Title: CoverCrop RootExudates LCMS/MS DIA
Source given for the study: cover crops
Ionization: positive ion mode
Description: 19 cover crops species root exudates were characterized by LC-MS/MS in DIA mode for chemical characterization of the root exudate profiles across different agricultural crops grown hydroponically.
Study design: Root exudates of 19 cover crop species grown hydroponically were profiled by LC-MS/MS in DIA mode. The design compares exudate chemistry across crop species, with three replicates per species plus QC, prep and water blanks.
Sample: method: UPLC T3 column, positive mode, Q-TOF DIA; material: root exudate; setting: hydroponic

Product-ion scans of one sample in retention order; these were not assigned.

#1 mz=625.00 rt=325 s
strong, > 15 % at m/z 83.0606, 165.1388, 247.2173, 413.1788, 494.2687, 494.7708, 495.2731, 501.2576.
weak, ≤ 15 % at m/z 84.9598, 133.0869, 238.1590, 248.2204, 451.2784, 493.7591.

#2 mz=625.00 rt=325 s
strong, > 15 % at m/z 83.0605, 165.1389, 247.2172, 494.2693, 494.7716.
weak, ≤ 15 % at m/z 84.9599, 133.0866, 238.1586, 248.2206, 413.1785, 495.2723, 501.2582, 502.2549, 542.1970.

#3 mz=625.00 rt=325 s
strong, > 15 % at m/z 83.0608, 165.1390, 247.2173, 494.2695, 494.7716.
weak, ≤ 15 % at m/z 133.0866, 238.1590, 248.2200, 331.2086, 491.2626, 495.2727, 501.2588, 502.2545, 542.1969.

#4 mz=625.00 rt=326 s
strong, > 15 % at m/z 83.0609, 165.1388, 247.2175, 494.2696, 494.7719.
weak, ≤ 15 % at m/z 89.0603, 133.0867, 177.1125, 238.1598, 248.2207, 491.2613, 495.2734, 501.2594, 502.2568.

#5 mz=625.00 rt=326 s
strong, > 15 % at m/z 83.0606, 165.1389, 247.2174, 494.2695, 494.7713.
weak, ≤ 15 % at m/z 89.0600, 133.0865, 238.1591, 248.2206, 491.2611, 495.2727, 501.2593, 502.2557, 542.1974.

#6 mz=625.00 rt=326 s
strong, > 15 % at m/z 83.0607, 165.1391, 247.2175, 248.2206, 494.2700, 494.7715, 501.2592.
weak, ≤ 15 % at m/z 133.0865, 238.1592, 375.2356, 476.3094, 495.2738, 501.7608, 502.2574.

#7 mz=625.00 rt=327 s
strong, > 15 % at m/z 83.0606, 165.1390, 247.2176, 248.2206, 494.2704.
weak, ≤ 15 % at m/z 222.1283, 223.1357, 238.1595, 240.1749, 375.2356, 476.3091, 494.7718, 501.2583, 501.7625.

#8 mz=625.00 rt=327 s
strong, > 15 % at m/z 83.0608, 165.1391, 247.2175, 248.2209, 494.2706.
weak, ≤ 15 % at m/z 84.9603, 222.1285, 223.1354, 238.1600, 240.1752, 281.1784, 331.2090, 375.2350, 501.2593.

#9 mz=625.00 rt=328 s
strong, > 15 % at m/z 83.0607, 165.1391, 238.1599, 240.1752, 247.2175, 248.2208, 375.2356.
weak, ≤ 15 % at m/z 84.9601, 201.0474, 279.0943, 331.2094, 493.2973, 494.2697, 501.2586.

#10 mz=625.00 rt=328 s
strong, > 15 % at m/z 83.0607, 84.9603, 114.0917, 165.1390, 201.0476, 238.1600, 240.1752, 247.2176, 248.2203, 279.0941, 375.2348, 493.2978.
weak, ≤ 15 % at m/z 226.1598, 611.3615.

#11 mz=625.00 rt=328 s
strong, > 15 % at m/z 83.0605, 84.9601, 114.0919, 165.1390, 201.0477, 226.1584, 238.1596, 240.1750, 247.2174, 279.0944, 375.2357, 376.2083, 476.3107, 493.2972.

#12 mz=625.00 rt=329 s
strong, > 15 % at m/z 84.9603, 114.0916, 201.0476, 226.1586, 238.1592, 240.1751, 247.2172, 279.0938, 305.1819, 375.2360, 376.2077, 476.3096, 493.2972, 515.7720.
